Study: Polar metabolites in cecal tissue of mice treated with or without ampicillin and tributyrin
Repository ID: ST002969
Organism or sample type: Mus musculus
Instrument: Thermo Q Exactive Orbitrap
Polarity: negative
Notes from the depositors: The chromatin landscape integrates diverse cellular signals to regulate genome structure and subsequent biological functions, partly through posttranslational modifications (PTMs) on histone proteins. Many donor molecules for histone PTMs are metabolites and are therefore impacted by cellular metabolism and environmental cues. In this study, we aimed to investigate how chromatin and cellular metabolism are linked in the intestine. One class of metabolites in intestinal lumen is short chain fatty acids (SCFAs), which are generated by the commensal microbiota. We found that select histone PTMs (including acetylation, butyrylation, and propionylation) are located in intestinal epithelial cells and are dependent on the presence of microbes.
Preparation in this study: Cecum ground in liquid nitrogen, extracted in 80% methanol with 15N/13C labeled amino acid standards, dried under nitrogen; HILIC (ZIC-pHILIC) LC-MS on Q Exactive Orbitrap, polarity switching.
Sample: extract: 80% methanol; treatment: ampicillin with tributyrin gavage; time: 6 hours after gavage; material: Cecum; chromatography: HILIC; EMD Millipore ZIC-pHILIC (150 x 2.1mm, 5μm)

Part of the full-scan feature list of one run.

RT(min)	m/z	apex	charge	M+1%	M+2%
17.09	107.036	1.7e5	-	-	-
17.09	132.057	5.4e4	-	-	-
17.09	319.043	4.4e4	-	-	-
17.09	92.026	4.1e4	-	-	-
17.09	230.991	4.0e4	-	-	-
17.12	101.025	3.5e5	-	-	-
17.13	573.964	1.8e5	1	25	17
17.13	772.219	1.3e5	1	29	10
17.16	625.949	2.7e5	1	12	-
17.16	527.971	1.7e5	1	13	-
17.16	603.966	1.6e5	1	15	4
17.16	723.923	6.3e4	-	-	-
17.16	739.897	5.0e4	1	16	-
17.19	84.009	4.1e5	-	-	-
17.19	192.051	7.2e4	-	-	-
17.19	189.052	6.5e4	-	-	-
17.19	254.913	6.1e4	-	-	-
17.19	112.017	4.5e4	-	-	-
17.19	289.115	4.3e4	-	-	-
17.19	132.965	4.3e4	-	-	-
17.19	641.922	1.5e5	1	11	11
17.19	543.945	8.8e4	1	12	9
17.19	790.212	4.7e4	1	36	22
17.19	761.879	4.2e4	-	-	-
17.22	402.995	4.0e5	1	12	4
17.22	146.010	9.7e4	-	-	-
17.22	170.997	5.6e4	-	-	-
17.22	194.997	4.3e4	-	-	-
17.22	500.973	4.3e4	-	-	-
17.22	663.904	4.0e4	-	-	-
17.25	112.023	2.7e5	-	-	-
17.25	112.040	6.8e4	-	-	-
17.28	296.008	3.0e5	1	11	-
17.28	124.007	9.8e4	-	-	-
17.28	277.002	6.4e4	-	-	-
17.28	371.062	5.8e4	-	-	-
17.28	103.004	4.1e4	-	-	-
17.29	587.030	1.5e5	1	15	5
17.29	700.981	9.9e4	1	20	12
17.29	782.985	4.5e4	-	-	-
17.29	663.025	3.9e4	-	-	-
17.31	193.035	1.3e5	-	-	-
17.31	107.036	1.1e5	-	-	-
17.31	261.007	9.6e4	-	-	-
17.31	98.967	4.7e4	-	-	-
17.31	149.045	4.4e4	-	-	-
17.32	685.008	1.6e5	1	17	6
17.32	603.004	7.8e4	1	17	12
17.34	112.052	3.3e5	-	-	-
17.34	73.000	1.2e5	-	-	-
17.34	294.083	5.7e4	-	-	-
17.35	481.050	5.8e4	1	16	-
17.35	460.028	5.4e4	1	10	-
17.38	362.051	2.7e5	-	-	-
17.38	258.992	7.4e4	-	-	-
17.38	202.997	7.3e4	-	-	-
17.41	315.022	1.3e5	-	-	-
17.41	198.918	5.8e4	-	-	-
17.41	423.022	4.3e4	-	-	-
17.44	164.957	1.8e5	-	-	-
17.44	242.034	9.9e4	-	-	-
17.45	439.054	2.2e5	1	17	4
17.47	112.052	3.3e5	-	-	-
17.47	316.014	7.1e4	-	-	-
17.47	232.902	4.1e4	-	-	-
17.48	455.085	7.9e4	1	15	-
17.51	182.997	1.3e5	-	-	-
17.51	404.014	8.7e4	-	-	-
17.51	216.928	7.8e4	-	-	-
17.51	420.045	5.3e4	-	-	-
17.51	61.008	4.2e4	-	-	-
17.51	742.069	2.0e5	1	28	-
17.51	620.021	4.6e4	-	-	-
17.51	536.069	4.2e4	1	18	6
17.54	79.957	4.9e4	-	-	-
17.54	176.020	4.7e4	-	-	-
17.57	132.030	7.1e4	-	-	-
17.57	175.036	6.1e4	-	-	-
17.58	456.023	5.6e4	1	12	-
17.58	551.071	5.0e4	2	39	-
17.60	103.999	1.8e5	-	-	-
17.61	519.053	5.2e4	1	18	15
17.64	356.999	7.7e4	-	-	-
17.64	241.060	5.5e4	-	-	-
17.67	221.030	1.5e5	-	-	-
17.67	123.902	1.1e5	-	-	-
17.67	213.007	1.0e5	-	-	-
17.67	174.947	6.9e4	-	-	-
17.67	217.977	6.4e4	-	-	-
17.67	307.151	4.0e4	-	-	-
17.70	318.094	5.2e4	-	-	-
17.71	515.126	8.2e4	1	20	-
17.71	445.016	4.6e4	1	10	-
17.76	106.041	2.5e5	-	-	-
17.76	275.088	1.1e5	-	-	-
17.76	107.036	7.3e4	-	-	-
17.76	146.961	6.1e4	-	-	-
17.76	118.966	4.2e4	-	-	-
17.80	203.020	4.1e5	1	10	-
17.80	395.023	1.3e5	-	-	-
